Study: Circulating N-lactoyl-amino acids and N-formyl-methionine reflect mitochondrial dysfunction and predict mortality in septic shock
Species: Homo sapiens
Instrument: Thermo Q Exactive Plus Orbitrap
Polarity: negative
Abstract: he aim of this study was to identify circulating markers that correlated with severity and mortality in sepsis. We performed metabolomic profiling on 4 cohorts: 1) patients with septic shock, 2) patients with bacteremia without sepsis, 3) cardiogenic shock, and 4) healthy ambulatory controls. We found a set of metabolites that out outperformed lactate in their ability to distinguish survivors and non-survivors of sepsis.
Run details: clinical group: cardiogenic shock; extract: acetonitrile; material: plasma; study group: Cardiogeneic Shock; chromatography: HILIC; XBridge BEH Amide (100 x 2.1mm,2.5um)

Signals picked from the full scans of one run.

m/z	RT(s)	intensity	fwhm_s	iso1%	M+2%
214.023	337	1.4e5	5	-	-
394.859	337	1.2e5	8	-	-
229.085	337	1.1e5	9	-	-
208.065	337	9.6e4	8	-	-
177.040	337	9.3e4	7	-	-
97.965	337	8.8e4	17	-	-
90.010	337	6.8e4	7	-	-
150.023	338	3.2e5	7	-	-
160.949	338	2.7e5	7	-	-
91.030	338	2.6e5	5	-	-
196.926	338	1.9e5	8	-	-
411.982	338	1.9e5	5	-	-
155.046	338	1.9e5	7	-	-
116.046	338	1.4e5	5	-	-
448.846	338	1.2e5	5	-	-
254.891	338	9.9e4	7	-	-
72.970	338	8.7e4	6	-	-
106.041	338	7.9e4	6	-	-
234.976	338	5.1e4	5	-	-
277.063	339	8.3e5	5	-	-
199.001	339	7.1e5	5	-	-
327.152	339	7.0e5	5	-	-
318.096	339	6.4e5	5	-	-
253.984	339	6.0e5	5	-	-
212.160	339	4.5e5	5	-	-
203.104	339	4.0e5	5	-	-
116.960	339	3.7e5	7	-	-
105.019	339	3.3e5	6	-	-
314.005	339	2.8e5	5	-	-
199.012	339	1.5e5	5	-	-
136.033	339	7.9e4	6	-	-
283.264	339	6.6e4	5	-	-
117.019	340	4.7e5	3	-	-
112.986	340	1.2e5	8	-	-
102.028	340	9.1e4	6	-	-
106.059	340	7.9e4	6	-	-
114.936	340	7.8e4	6	-	-
508.964	343	5.9e5	7	-	-
582.980	343	5.3e5	6	-	-
426.961	343	3.6e5	5	-	-
590.967	344	8.5e5	7	-	-
524.996	344	5.5e5	11	-	-
291.058	344	5.4e5	5	-	-
255.056	344	4.0e5	9	-	-
754.974	344	3.5e5	10	-	-
610.069	344	3.3e5	5	-	-
252.046	344	2.3e5	8	-	-
651.011	344	2.1e5	8	-	-
730.049	345	6.3e5	5	-	-
732.056	345	6.1e5	5	-	-
487.002	345	3.8e5	7	-	-
569.006	345	3.5e5	10	-	-
97.027	345	3.1e5	9	-	-
416.053	345	3.0e5	7	-	-
196.020	345	2.6e5	7	-	-
174.037	345	2.6e5	29	-	-
198.027	345	2.5e5	5	-	-
226.027	345	2.1e5	10	-	-
116.972	346	8.5e5	37	-	-
209.004	346	8.4e5	37	-	-
648.046	346	8.1e5	6	-	-
305.000	346	6.2e5	22	-	-
305.052	346	4.0e5	17	-	-
469.057	346	4.0e5	18	-	-
334.050	346	3.4e5	7	-	-
79.451	346	3.4e5	7	-	-
360.027	346	3.4e5	5	-	-
918.980	346	3.0e5	11	-	-
444.037	346	3.0e5	6	-	-
862.506	346	2.9e5	6	-	-
223.039	346	2.5e5	10	-	-
580.060	346	1.2e5	7	-	-
223.131	347	4.5e5	24	-	-
390.034	347	4.0e5	21	-	-
836.976	347	3.9e5	9	-	-
305.203	347	3.9e5	20	-	-
96.759	347	3.4e5	34	-	-
636.043	347	2.3e5	17	-	-
691.193	347	1.7e5	14	-	-
70.451	347	1.5e5	7	-	-
799.047	348	2.9e5	22	-	-
821.504	348	2.0e5	17	-	-
961.048	350	8.1e5	21	-	-
70.340	350	7.7e5	24	-	-
387.006	350	7.3e5	31	-	-
768.020	350	6.8e5	15	-	-
832.983	350	6.5e5	7	-	-
76.257	350	5.2e5	34	-	-
686.017	350	4.1e5	9	-	-
469.001	350	3.9e5	7	-	-
850.525	350	3.2e5	8	-	-
118.970	350	2.9e5	14	-	-
70.339	350	2.3e5	21	-	-
623.981	350	2.0e5	9	-	-
88.563	350	1.4e5	15	-	-
985.009	351	8.4e5	20	39	-
727.019	351	5.7e5	9	46	-
305.200	351	3.8e5	7	-	-
739.501	351	3.5e5	11	-	-
117.019	351	2.7e5	6	-	-
699.000	351	2.4e5	6	-	-
944.006	351	2.2e5	18	-	-
73.002	351	2.0e5	16	-	-
845.965	351	1.6e5	11	-	-
305.047	352	6.6e5	34	-	-
904.008	352	4.9e5	15	-	-
914.986	352	2.6e5	18	-	-
756.041	352	2.3e5	10	-	-
108.007	352	1.6e5	7	-	-
127.997	353	7.2e5	36	-	-
801.086	353	6.5e5	5	-	-
809.022	353	5.8e5	9	-	-
304.848	353	3.3e5	18	-	-
222.911	353	3.1e5	20	-	-
140.009	353	2.6e5	21	-	-
114.056	353	1.8e5	11	-	-
386.777	353	1.7e5	18	-	-
128.035	354	8.0e5	5	-	-
210.050	354	7.2e5	5	-	-
661.042	354	6.3e5	5	-	-
577.059	354	4.5e5	6	-	-
920.047	354	4.3e5	16	-	-
228.062	354	3.7e5	3	-	-
387.281	354	2.7e5	18	-	-
305.084	354	2.5e5	32	-	-
141.137	355	2.1e5	37	-	-
318.068	356	7.1e5	8	-	-
258.047	356	5.7e5	6	-	-
340.050	356	4.9e5	7	-	-
422.053	356	3.5e5	5	-	-
176.044	356	2.8e5	9	-	-
280.979	356	2.5e5	26	-	-
802.954	356	2.4e5	24	-	-
596.054	358	7.9e5	6	-	-
599.064	358	6.6e5	6	-	-
208.020	358	5.5e5	7	-	-
141.934	358	5.4e5	38	-	-
140.108	358	4.3e5	11	-	-
838.043	358	4.2e5	13	-	-
400.072	358	4.1e5	8	-	-
681.067	358	3.7e5	6	-	-
172.033	358	2.6e5	5	-	-
482.074	358	2.4e5	8	-	-
114.020	358	2.0e5	14	-	-
809.524	358	1.6e5	9	-	-
113.024	358	1.3e5	17	-	-
211.030	359	4.3e5	7	-	-
234.070	359	4.0e5	5	-	-
678.057	359	4.0e5	6	-	-
113.036	359	3.5e5	8	-	-
780.502	359	2.8e5	14	-	-
117.259	359	1.8e5	17	-	-
207.008	359	1.6e5	9	-	-
95.025	359	1.5e5	45	-	-
377.056	360	6.1e5	9	-	-
459.059	360	4.5e5	6	-	-
293.034	360	2.4e5	7	-	-
72.009	360	1.3e5	9	-	-
100.010	361	4.0e5	37	-	-
619.020	361	3.3e5	34	-	-
371.014	361	2.8e5	25	-	-
920.549	361	2.5e5	9	-	-
221.067	361	1.1e5	7	-	-
545.973	362	4.9e5	18	-	-
185.076	362	1.8e5	10	-	-
140.905	363	2.5e5	22	-	-
414.087	364	6.4e5	6	-	-
496.090	364	3.2e5	6	-	-
578.093	364	1.7e5	5	-	-
96.009	364	1.7e5	13	-	-
332.084	366	7.9e5	6	-	-
102.056	366	6.5e5	5	-	-
128.035	366	6.3e5	7	-	-
450.980	366	6.1e5	23	-	-
496.040	366	5.5e5	6	-	-
290.024	366	5.2e5	7	-	-
368.977	366	4.4e5	36	-	-
578.044	366	3.7e5	5	-	-
204.971	366	3.5e5	8	-	-
454.030	366	3.1e5	10	-	-
372.027	366	3.1e5	6	-	-
183.014	366	2.5e5	37	-	-
140.986	366	2.0e5	18	-	-
502.101	367	6.4e5	5	-	-
950.927	367	3.2e5	7	-	-
141.062	367	2.8e5	38	-	-
141.004	368	7.1e5	14	-	-
553.988	368	4.2e5	11	-	-
553.013	368	3.8e5	15	-	-
81.991	368	3.7e5	31	-	-
128.005	368	2.8e5	37	-	-
741.956	368	1.8e5	6	-	-
782.957	368	1.4e5	9	-	-
97.027	369	3.9e5	14	-	-
628.478	369	3.4e5	11	65	-
305.052	369	3.3e5	10	-	-
967.964	369	2.3e5	8	-	-
126.006	369	2.2e5	36	-	-
132.030	369	2.0e5	10	-	-
700.954	369	1.7e5	7	-	-
778.992	370	7.8e5	13	-	-
688.973	370	3.9e5	18	-	-
792.483	370	3.6e5	10	-	-
616.997	370	3.5e5	9	-	-
639.956	370	3.4e5	11	-	-
897.508	370	2.8e5	34	-	-
741.006	370	2.7e5	13	-	-
512.986	370	2.4e5	10	-	-
98.025	370	1.8e5	25	-	-
88.563	370	1.4e5	7	-	-
452.014	371	8.0e5	11	-	-
721.959	371	6.7e5	9	-	-
717.044	371	6.0e5	11	-	-
468.995	371	5.6e5	34	-	-
885.964	371	5.5e5	10	-	-
803.962	371	5.3e5	11	-	-
880.047	371	5.1e5	11	-	-
860.995	371	4.6e5	13	-	-
534.017	371	4.5e5	10	-	-
920.046	371	4.3e5	8	-	-
751.482	371	4.1e5	20	49	-
155.033	371	4.0e5	36	-	-
780.503	371	3.9e5	11	-	-
884.955	371	3.7e5	11	-	-
955.986	371	3.3e5	14	-	-
223.134	371	2.9e5	6	-	-
247.985	371	2.7e5	22	-	-
101.011	371	1.5e5	18	-	-
141.001	372	8.1e5	13	-	-
586.974	372	7.3e5	13	40	-
710.480	372	5.3e5	10	-	-
575.495	372	4.8e5	10	-	-
686.017	372	4.6e5	10	-	-
966.958	372	4.0e5	16	-	-
891.025	372	3.8e5	8	-	-
850.023	372	3.7e5	10	-	-
113.993	372	3.1e5	13	-	-
606.970	372	2.8e5	18	-	-
73.002	372	2.7e5	8	-	-
763.462	372	2.5e5	14	-	-
856.944	372	2.4e5	11	-	-
770.976	372	2.4e5	9	-	-
140.906	372	2.4e5	7	-	-
292.011	372	2.0e5	24	-	-
108.007	372	1.9e5	16	-	-
903.508	372	1.7e5	8	-	-
658.976	372	1.3e5	11	-	-
798.045	374	8.5e5	11	-	-
657.498	374	8.5e5	9	118	-
832.983	374	6.6e5	9	-	-
873.984	374	6.1e5	13	-	-
141.042	374	5.9e5	7	-	-
140.108	374	5.9e5	16	-	-
739.502	374	5.7e5	9	-	-
537.017	374	5.3e5	13	-	-
647.972	374	4.0e5	15	-	-
809.523	374	2.7e5	8	-	-
223.038	374	2.7e5	16	-	-
223.058	374	2.4e5	33	-	-
862.504	374	2.4e5	6	-	-
874.486	374	2.2e5	8	-	-
82.114	374	2.0e5	13	-	-
696.989	375	8.5e5	31	-	-
809.022	375	8.4e5	8	-	-
698.500	375	7.3e5	9	-	-
616.497	375	6.5e5	10	-	-
635.991	375	5.6e5	8	-	-
594.990	375	5.5e5	10	48	-
768.021	375	5.4e5	8	66	-
944.006	375	4.9e5	9	-	-
727.019	375	4.8e5	8	-	-
821.504	375	4.7e5	7	149	-
914.986	375	4.5e5	7	-	-
79.451	375	4.4e5	10	-	-
729.975	375	4.4e5	13	-	-
927.970	375	3.5e5	10	-	-
386.773	375	2.8e5	11	-	-
329.988	375	2.7e5	23	-	-
494.995	375	2.7e5	14	-	-
673.028	375	2.5e5	9	-	-
676.993	375	2.4e5	24	-	-
565.969	375	2.2e5	17	-	-
691.194	375	1.7e5	11	-	-
590.967	375	1.6e5	6	-	-
598.955	376	4.4e5	15	-	-
516.951	376	1.8e5	6	-	-
413.170	377	8.2e5	7	-	-
87.009	378	8.6e5	6	-	-
621.036	378	4.6e5	3	-	-
539.033	378	4.2e5	6	-	-
687.009	378	2.9e5	3	-	-
113.024	378	2.6e5	6	-	-
255.233	378	2.4e5	124	-	-
96.009	378	1.9e5	23	-	-
113.036	378	1.8e5	7	-	-
693.058	379	8.3e5	3	-	-
132.030	379	6.6e5	6	-	-
395.056	379	5.5e5	3	-	-
377.024	379	4.3e5	3	-	-
457.031	379	3.5e5	5	-	-
351.009	379	3.3e5	5	-	-
431.023	379	2.7e5	5	-	-
117.016	379	2.3e5	7	-	-
78.265	379	2.0e5	3	-	-
201.025	379	1.7e5	7	-	-
174.041	379	1.6e5	3	-	-
160.061	379	1.6e5	3	-	-
112.040	379	7.9e4	5	-	-
227.087	379	6.6e4	19	-	-
135.027	381	3.4e5	6	-	-
158.939	381	1.4e5	6	-	-
134.017	381	1.2e5	4	-	-
103.004	381	1.0e5	21	-	-
145.050	381	6.4e4	11	-	-
91.030	382	1.9e5	8	-	-
74.024	382	8.2e4	14	-	-
114.936	382	6.1e4	21	-	-
80.012	383	1.8e5	12	-	-
93.010	383	1.3e5	23	-	-
196.983	383	6.0e4	13	-	-
84.991	383	4.9e4	10	-	-
94.030	383	3.5e4	16	-	-
123.020	383	2.8e4	8	-	-
369.980	383	2.7e4	7	-	-
204.971	384	7.8e5	14	-	-
286.974	384	4.8e5	15	-	-
164.978	384	2.7e5	14	-	-
270.943	384	2.4e5	12	-	-
141.075	384	2.0e5	8	-	-
188.939	384	1.2e5	11	-	-
114.933	384	1.2e5	6	-	-
158.989	384	1.0e5	19	-	-
540.913	384	9.3e4	7	-	-
134.919	384	8.5e4	5	-	-
564.875	384	5.2e4	7	-	-
122.968	384	4.6e4	11	-	-
116.935	384	4.1e4	17	-	-
138.999	384	4.1e4	10	-	-
157.087	384	3.3e4	17	-	-
244.113	384	3.3e4	16	-	-
242.985	384	3.2e4	18	-	-
487.931	384	2.6e4	6	-	-
108.020	384	2.6e4	16	-	-
255.060	385	3.9e5	6	-	-
255.048	385	2.0e5	7	-	-
144.976	385	1.6e5	14	-	-
277.042	385	1.4e5	7	-	-
162.960	385	1.1e5	10	-	-
157.123	385	9.5e4	21	-	-
622.916	385	8.3e4	7	-	-
458.910	385	7.9e4	8	-	-
228.932	385	6.0e4	10	-	-
302.948	385	5.8e4	6	-	-
359.045	385	5.8e4	5	-	-
288.998	385	5.5e4	10	-	-
114.980	385	4.5e4	18	-	-
110.036	385	4.3e4	16	-	-
662.909	385	3.8e4	7	-	-
122.036	385	3.7e4	16	-	-
580.905	385	3.7e4	6	-	-
134.047	385	3.6e4	18	-	-
140.972	385	3.1e4	9	-	-
250.081	385	2.7e4	6	-	-
215.067	386	6.7e5	7	8	-
107.046	386	4.9e5	7	-	-
474.941	386	9.3e4	8	-	-
149.055	386	8.0e4	10	-	-
171.041	386	7.0e4	7	-	-
123.048	386	6.8e4	16	-	-
391.123	386	6.3e4	11	-	-
376.907	386	5.2e4	7	-	-
581.914	386	4.5e4	6	-	-
415.142	386	4.5e4	8	-	-
638.947	386	4.3e4	6	-	-
311.097	386	3.5e4	5	-	-
337.051	386	3.4e4	6	-	-
291.121	386	3.2e4	6	-	-
680.958	386	3.1e4	8	-	-
353.149	388	7.8e5	16	-	-
185.076	388	5.5e5	11	-	-
105.038	388	3.1e5	16	-	-
229.094	388	3.0e5	13	-	-
416.145	388	2.6e5	10	-	-
352.946	388	2.2e5	11	-	-
434.949	388	1.8e5	10	-	-
508.219	388	1.7e5	12	-	-
389.126	388	1.6e5	13	-	-
435.153	388	1.4e5	11	-	-
285.989	388	1.4e5	10	-	-
182.989	388	1.3e5	12	-	-
352.146	388	1.2e5	9	-	-
310.935	388	1.1e5	8	-	-
392.938	388	1.1e5	12	-	-
335.139	388	9.9e4	10	-	-
598.955	388	7.6e4	7	-	-
92.026	388	7.5e4	19	-	-
556.944	388	7.1e4	12	-	-
412.167	388	5.2e4	8	-	-
101.981	388	4.0e4	8	-	-
384.951	388	3.8e4	6	-	-
